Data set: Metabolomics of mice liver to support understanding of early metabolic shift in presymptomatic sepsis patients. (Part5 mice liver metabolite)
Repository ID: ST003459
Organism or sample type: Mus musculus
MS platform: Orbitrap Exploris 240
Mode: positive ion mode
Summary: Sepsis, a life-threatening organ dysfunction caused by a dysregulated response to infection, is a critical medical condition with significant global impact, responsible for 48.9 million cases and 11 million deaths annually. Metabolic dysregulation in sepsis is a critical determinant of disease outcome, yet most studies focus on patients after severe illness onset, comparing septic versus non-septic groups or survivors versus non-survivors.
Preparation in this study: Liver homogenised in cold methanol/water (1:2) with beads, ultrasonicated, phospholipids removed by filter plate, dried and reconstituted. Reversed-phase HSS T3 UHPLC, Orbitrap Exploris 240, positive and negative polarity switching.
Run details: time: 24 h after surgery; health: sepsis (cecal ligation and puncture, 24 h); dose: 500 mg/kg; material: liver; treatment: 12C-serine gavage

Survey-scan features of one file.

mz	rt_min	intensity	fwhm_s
101.060	6.82	1.5e5	7
847.468	6.83	1.2e6	3
565.315	6.83	8.1e5	3
681.705	6.83	7.5e5	3
839.474	6.83	6.2e5	3
792.292	6.83	5.9e5	3
792.092	6.83	5.2e5	3
792.390	6.83	4.4e5	3
533.649	6.83	4.0e5	3
879.990	6.83	3.8e5	3
803.446	6.83	3.2e5	5
791.991	6.83	3.1e5	3
858.961	6.83	2.3e5	3
835.619	6.83	2.2e5	3
801.435	6.83	1.9e5	4
696.797	6.84	1.5e6	3
608.386	6.84	8.9e5	3
249.127	6.84	8.3e5	3
696.996	6.84	7.7e5	3
580.832	6.84	6.8e5	3
697.197	6.84	6.1e5	3
673.790	6.84	4.9e5	3
773.223	6.84	4.5e5	3
644.519	6.84	3.9e5	3
556.805	6.84	3.6e5	5
399.697	6.84	3.5e5	4
644.688	6.84	3.0e5	3
125.096	6.84	2.3e5	7
707.381	6.84	2.3e5	3
688.356	6.84	1.7e5	3
653.766	6.84	1.6e5	3
696.596	6.85	1.5e6	3
714.902	6.85	9.3e5	3
714.388	6.85	8.4e5	3
696.397	6.85	8.3e5	3
631.817	6.85	7.9e5	3
188.128	6.85	7.7e5	3
870.494	6.85	7.4e5	3
498.832	6.85	6.5e5	3
865.466	6.85	6.2e5	3
870.744	6.85	6.1e5	3
580.665	6.85	5.9e5	3
390.731	6.85	4.9e5	3
433.248	6.85	4.7e5	3
557.334	6.85	4.5e5	2
603.344	6.85	4.4e5	3
652.347	6.85	4.1e5	6
572.340	6.85	3.4e5	3
604.010	6.85	3.1e5	3
153.091	6.85	3.1e5	5
202.144	6.85	2.3e5	3
317.126	6.85	2.3e5	3
534.350	6.85	1.9e5	3
123.080	6.85	1.8e5	8
803.877	6.85	1.7e5	3
515.737	6.86	1.1e6	3
290.150	6.86	6.6e5	3
387.260	6.86	5.4e5	3
232.154	6.86	3.2e5	3
832.455	6.86	2.7e5	3
141.091	6.86	2.3e5	5
623.317	6.87	1.5e6	3
571.356	6.87	1.4e6	3
320.161	6.87	9.8e5	3
226.141	6.87	9.4e5	5
155.107	6.87	8.3e5	5
350.207	6.87	7.5e5	5
664.304	6.87	6.5e5	3
583.807	6.87	4.8e5	3
883.458	6.87	4.7e5	3
668.365	6.87	4.3e5	3
173.117	6.87	4.2e5	5
806.930	6.87	4.1e5	3
683.381	6.87	4.1e5	3
372.189	6.87	3.6e5	4
723.435	6.87	3.3e5	3
793.958	6.87	3.2e5	3
663.347	6.87	2.1e5	4
488.813	6.88	8.6e5	3
652.412	6.88	7.5e5	3
521.240	6.88	7.5e5	3
607.819	6.88	6.3e5	3
607.569	6.88	6.1e5	3
785.854	6.88	5.6e5	4
708.066	6.88	5.1e5	3
435.215	6.88	4.6e5	3
730.008	6.88	4.1e5	3
109.101	6.88	3.8e5	8
703.088	6.88	3.6e5	2
479.774	6.88	3.5e5	3
807.178	6.88	3.5e5	5
809.753	6.88	2.9e5	3
729.939	6.88	2.8e5	3
645.744	6.88	2.2e5	3
645.945	6.88	2.2e5	3
806.676	6.88	2.0e5	7
758.921	6.88	2.0e5	5
773.737	6.88	1.6e5	3
443.287	6.89	1.5e6	3
757.144	6.89	1.4e6	2
757.395	6.89	1.2e6	3
718.722	6.89	1.0e6	3
575.354	6.89	1.0e6	3
786.010	6.89	7.3e5	2
373.245	6.89	6.4e5	4
703.391	6.89	4.6e5	3
781.208	6.89	4.6e5	4
780.983	6.89	4.3e5	3
873.486	6.89	4.0e5	3
781.097	6.89	3.9e5	3
571.319	6.89	3.6e5	3
761.088	6.89	3.3e5	3
851.175	6.89	3.2e5	3
805.307	6.89	2.8e5	6
413.276	6.89	2.8e5	3
736.898	6.89	2.7e5	3
781.543	6.89	2.4e5	3
171.101	6.89	1.7e5	23
164.984	6.89	1.3e5	13
200.128	6.90	1.3e6	3
594.806	6.90	9.5e5	3
756.896	6.90	7.4e5	3
613.362	6.90	6.3e5	3
316.223	6.90	6.0e5	6
140.107	6.90	3.5e5	3
807.429	6.90	2.9e5	4
715.726	6.90	1.8e5	4
686.379	6.90	1.7e5	4
309.181	6.91	1.4e6	3
696.870	6.91	8.6e5	3
708.714	6.91	7.8e5	3
95.085	6.91	3.6e5	7
338.205	6.91	2.9e5	9
819.959	6.91	2.4e5	4
759.419	6.91	2.0e5	9
741.413	6.91	2.0e5	6
146.117	6.93	1.2e6	3
604.812	6.93	5.1e5	3
556.758	6.93	5.0e5	3
335.137	6.93	4.7e5	3
696.438	6.93	4.4e5	3
650.350	6.93	4.1e5	4
302.207	6.93	3.6e5	3
756.398	6.93	3.0e5	5
72.081	6.93	2.1e5	14
403.255	6.93	2.0e5	6
665.381	6.94	1.0e6	2
463.726	6.94	9.8e5	3
364.221	6.94	8.9e5	3
689.711	6.94	6.6e5	4
831.794	6.94	5.9e5	3
528.247	6.94	5.0e5	3
461.256	6.94	4.8e5	3
690.380	6.94	4.7e5	3
340.163	6.94	4.1e5	3
647.671	6.94	4.0e5	3
811.873	6.94	3.6e5	3
802.837	6.94	3.5e5	3
656.015	6.94	3.1e5	3
684.889	6.94	2.8e5	3
864.432	6.94	2.6e5	3
910.126	6.94	2.6e5	3
384.193	6.94	2.3e5	4
374.229	6.94	2.1e5	5
828.187	6.94	1.6e5	5
169.086	6.94	1.4e5	18
399.260	6.95	1.5e6	3
540.213	6.95	1.2e6	3
276.181	6.95	1.0e6	3
812.423	6.95	7.4e5	3
360.213	6.95	6.9e5	4
343.165	6.95	6.1e5	3
575.337	6.95	6.1e5	3
747.808	6.95	5.2e5	3
530.302	6.95	4.8e5	3
564.300	6.95	4.5e5	3
435.260	6.95	4.5e5	4
421.243	6.95	4.2e5	4
503.228	6.95	3.4e5	3
408.250	6.95	2.4e5	5
498.805	6.95	2.1e5	3
548.286	6.95	1.9e5	4
593.682	6.96	1.4e6	3
615.564	6.96	1.3e6	3
808.965	6.96	1.3e6	3
585.988	6.96	7.5e5	3
662.856	6.96	6.0e5	3
379.249	6.96	4.8e5	3
294.179	6.96	4.7e5	3
878.478	6.96	4.0e5	5
934.758	6.96	3.7e5	3
227.175	6.96	3.6e5	4
332.218	6.96	3.1e5	7
614.797	6.96	3.0e5	3
890.019	6.96	2.6e5	4
683.191	6.96	1.6e5	3
301.152	6.97	1.3e6	3
615.364	6.97	1.2e6	3
786.712	6.97	7.9e5	3
180.102	6.97	7.1e5	3
615.163	6.97	5.8e5	3
615.766	6.97	5.0e5	3
525.794	6.97	4.1e5	3
786.461	6.97	3.7e5	3
798.917	6.97	3.7e5	3
615.965	6.97	2.7e5	3
115.075	6.97	2.4e5	10
933.407	6.98	9.7e5	3
536.338	6.98	8.6e5	3
415.292	6.98	8.5e5	3
798.415	6.98	8.1e5	3
514.324	6.98	7.7e5	3
639.848	6.98	6.4e5	3
933.347	6.98	5.3e5	4
933.288	6.98	5.1e5	4
933.171	6.98	4.0e5	3
798.164	6.98	3.4e5	3
933.228	6.98	2.9e5	4
632.337	6.98	2.5e5	3
167.091	6.98	1.3e5	22
311.143	6.99	9.1e5	3
401.262	6.99	6.4e5	3
350.208	6.99	6.2e5	3
346.234	6.99	6.0e5	5
933.523	6.99	4.7e5	6
933.643	6.99	2.8e5	4
437.274	6.99	2.8e5	5
661.882	6.99	2.7e5	4
197.117	6.99	2.7e5	3
632.083	6.99	2.4e5	3
281.196	6.99	1.5e5	4
826.603	7.00	1.5e6	3
708.732	7.00	1.4e6	4
902.111	7.00	1.4e6	3
823.796	7.00	1.4e6	3
763.095	7.00	1.4e6	3
902.201	7.00	1.4e6	4
320.207	7.00	1.3e6	3
708.803	7.00	1.3e6	3
763.710	7.00	1.3e6	3
709.089	7.00	1.3e6	3
901.747	7.00	1.1e6	3
618.888	7.00	9.7e5	3
902.292	7.00	9.4e5	3
708.660	7.00	8.3e5	3
763.787	7.00	8.3e5	3
366.237	7.00	8.1e5	3
902.383	7.00	7.6e5	3
901.658	7.00	7.4e5	3
763.021	7.00	6.5e5	3
828.767	7.00	6.2e5	3
826.519	7.00	6.2e5	3
765.016	7.00	5.5e5	3
828.683	7.00	5.2e5	3
709.232	7.00	5.1e5	3
767.392	7.00	5.1e5	5
764.941	7.00	5.0e5	3
765.093	7.00	4.8e5	3
827.436	7.00	4.7e5	3
765.172	7.00	4.7e5	3
557.283	7.00	4.7e5	3
828.600	7.00	4.6e5	3
767.243	7.00	4.2e5	3
906.922	7.00	4.1e5	5
828.517	7.00	3.9e5	4
661.683	7.00	3.3e5	3
765.249	7.00	3.2e5	3
903.838	7.00	3.0e5	3
902.473	7.00	2.9e5	5
831.512	7.00	2.8e5	3
907.014	7.00	2.6e5	3
710.374	7.00	2.3e5	3
903.923	7.00	2.2e5	4
901.566	7.00	1.8e5	3
766.400	7.00	1.7e5	4
698.419	7.00	1.7e5	5
173.117	7.00	1.5e5	6
417.250	7.01	1.2e6	3
423.275	7.01	8.4e5	3
299.110	7.01	7.2e5	3
763.863	7.01	5.7e5	3
772.457	7.01	5.3e5	2
767.626	7.01	5.2e5	3
625.606	7.01	4.8e5	3
767.472	7.01	4.8e5	3
665.707	7.01	4.7e5	3
831.426	7.01	4.4e5	3
772.707	7.01	4.4e5	5
831.262	7.01	3.6e5	3
789.431	7.01	3.5e5	5
213.160	7.01	3.3e5	7
625.357	7.01	3.2e5	3
780.425	7.01	3.0e5	5
710.517	7.01	2.6e5	4
783.434	7.02	1.4e6	3
626.949	7.02	1.2e6	3
627.551	7.02	1.1e6	4
227.212	7.02	6.9e5	3
522.792	7.02	5.5e5	3
522.960	7.02	4.6e5	3
795.717	7.02	3.5e5	3
789.181	7.02	3.3e5	3
735.825	7.02	3.2e5	3
765.326	7.02	2.7e5	3
797.415	7.02	2.3e5	4
317.125	7.02	2.2e5	5
761.024	7.02	2.1e5	4
508.873	7.04	6.7e5	3
747.422	7.04	5.0e5	3
641.335	7.04	4.6e5	3
627.751	7.04	4.4e5	4
762.416	7.04	4.3e5	3
756.450	7.04	4.2e5	3
752.411	7.04	3.3e5	3
802.944	7.04	3.2e5	3
801.075	7.04	2.9e5	3
675.378	7.04	2.7e5	5
891.483	7.04	2.5e5	3
795.434	7.04	2.3e5	5
797.165	7.04	1.8e5	4
529.330	7.05	1.5e6	3
630.153	7.05	1.3e6	4
630.354	7.05	9.1e5	3
672.375	7.05	9.1e5	3
786.938	7.05	8.6e5	3
629.752	7.05	8.5e5	3
445.288	7.05	8.1e5	3
509.074	7.05	8.0e5	3
299.140	7.05	7.8e5	3
509.274	7.05	7.3e5	3
486.771	7.05	6.2e5	3
630.555	7.05	4.6e5	3
509.474	7.05	3.9e5	3
525.129	7.05	3.3e5	3
858.462	7.05	2.4e5	5
848.699	7.05	1.9e5	3
760.394	7.05	1.8e5	4
773.400	7.05	1.8e5	5
792.933	7.05	1.4e5	3
99.044	7.05	1.3e5	3
203.121	7.06	8.0e5	3
593.087	7.06	4.2e5	3
552.301	7.06	3.2e5	3
213.110	7.06	3.2e5	3
141.091	7.06	2.2e5	4
158.118	7.06	2.2e5	3
512.345	7.07	1.0e6	3
582.335	7.07	9.3e5	3
451.255	7.07	8.3e5	3
473.238	7.07	8.3e5	3
467.302	7.07	7.7e5	3
346.234	7.07	4.3e5	3
706.892	7.07	4.0e5	4
471.258	7.07	4.0e5	3
774.413	7.07	2.3e5	5
741.413	7.07	2.2e5	3
311.142	7.08	1.3e6	3
449.276	7.08	1.1e6	4
398.209	7.08	6.8e5	4
676.881	7.08	5.0e5	3
325.222	7.08	4.2e5	3
828.480	7.08	4.2e5	3
707.890	7.08	3.3e5	3
676.630	7.08	3.2e5	3
708.140	7.08	2.9e5	5
769.335	7.09	1.5e6	3
846.167	7.09	1.4e6	3
770.426	7.09	1.3e6	4
769.244	7.09	1.3e6	3
672.598	7.09	1.3e6	3
770.517	7.09	1.2e6	3
839.995	7.09	1.0e6	3
769.427	7.09	9.1e5	3
672.799	7.09	8.5e5	3
769.062	7.09	8.4e5	4
489.315	7.09	7.9e5	3
506.830	7.09	7.8e5	3
828.231	7.09	7.7e5	3
769.519	7.09	7.6e5	2
847.370	7.09	7.1e5	3
847.469	7.09	6.6e5	3
756.419	7.09	6.0e5	3
672.197	7.09	6.0e5	3
835.966	7.09	5.3e5	3
939.962	7.09	4.8e5	4
815.973	7.09	4.7e5	3
847.671	7.09	4.7e5	3
846.367	7.09	4.5e5	3
548.827	7.09	4.1e5	2
856.451	7.09	4.0e5	5
725.390	7.09	3.9e5	4
705.307	7.09	3.8e5	3
782.107	7.09	3.4e5	3
841.464	7.09	1.8e5	5
111.092	7.09	1.6e5	52
769.152	7.10	1.3e6	3
770.609	7.10	1.2e6	3
845.867	7.10	1.1e6	3
846.066	7.10	1.1e6	3
845.965	7.10	1.1e6	4
